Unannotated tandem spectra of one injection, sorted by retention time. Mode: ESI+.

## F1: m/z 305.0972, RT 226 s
# ++++, above 60% of base peak
305.1000
# ++, 5-25%
109.0265 / 159.0771 / 165.0970 / 175.1456 / 192.0590 / 231.1436 / 287.0302 / 303.0903 / 303.2332

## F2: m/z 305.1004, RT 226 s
# ++++, above 60% of base peak
305.0987
# ++, 5-25%
174.0927 / 180.9411 / 181.0518 / 197.1508 / 260.1096 / 261.0966 / 267.1627 / 283.0106 / 284.1118

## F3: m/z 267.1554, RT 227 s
# ++++, above 60% of base peak
267.1557
# ++, 5-25%
107.0785 / 151.1074 / 191.0666 / 193.0869 / 231.1372 / 233.1021 / 249.0218 / 249.1443 / 249.1848

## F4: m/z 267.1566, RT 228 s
# ++++, above 60% of base peak
267.1547
# ++, 5-25%
124.0861 / 133.0953 / 191.0827 / 197.0523 / 209.1195 / 223.1992 / 231.1294 / 247.2308 / 250.1145

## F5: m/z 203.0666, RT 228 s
# ++++, above 60% of base peak
203.0706
# +++, 25-60%
95.0860
# ++, 5-25%
96.0886 / 143.1026

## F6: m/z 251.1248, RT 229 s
# ++++, above 60% of base peak
93.0515 / 121.0995 / 157.0969 / 205.0439 / 233.1436
# +++, 25-60%
164.1162 / 217.1864

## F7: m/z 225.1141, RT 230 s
# ++++, above 60% of base peak
225.1129
# +++, 25-60%
113.0032 / 167.0615 / 169.0674
# ++, 5-25%
137.0755 / 149.1208 / 153.0935 / 165.1142 / 189.1280 / 208.1304

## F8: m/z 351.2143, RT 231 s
# ++++, above 60% of base peak
351.2098
# ++, 5-25%
349.1363 / 349.1948
# +, below 5%
93.0706 / 191.1094 / 265.0938 / 285.1854 / 289.1269 / 291.1378 / 294.1770

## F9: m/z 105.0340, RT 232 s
# ++++, above 60% of base peak
105.0341
# ++, 5-25%
95.0264

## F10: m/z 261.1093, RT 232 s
# ++++, above 60% of base peak
261.1056
# ++, 5-25%
97.0964 / 124.0873 / 200.9999 / 207.1419 / 219.0411 / 227.1718 / 237.0782 / 244.1077 / 244.1380

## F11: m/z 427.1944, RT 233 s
# ++++, above 60% of base peak
427.1975
# +++, 25-60%
425.2172
# ++, 5-25%
95.0886 / 135.0885 / 211.1026 / 233.0518 / 235.1021 / 367.1611 / 425.0820 / 425.2506

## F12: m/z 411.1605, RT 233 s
# ++++, above 60% of base peak
411.1611
# ++, 5-25%
231.0945 / 291.1101 / 351.1409
# +, below 5%
103.0583 / 149.0987 / 352.1199 / 377.2358 / 409.2053 / 409.2507

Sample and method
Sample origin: Homo sapiens
Mass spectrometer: maXis
Preparation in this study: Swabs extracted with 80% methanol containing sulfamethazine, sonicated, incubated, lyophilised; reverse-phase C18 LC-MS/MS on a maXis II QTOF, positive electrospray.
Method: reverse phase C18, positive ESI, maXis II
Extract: 80% methanol
Treatment: decomposition of donor body outdoors
Clinical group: deceased
Material: skin swab
Data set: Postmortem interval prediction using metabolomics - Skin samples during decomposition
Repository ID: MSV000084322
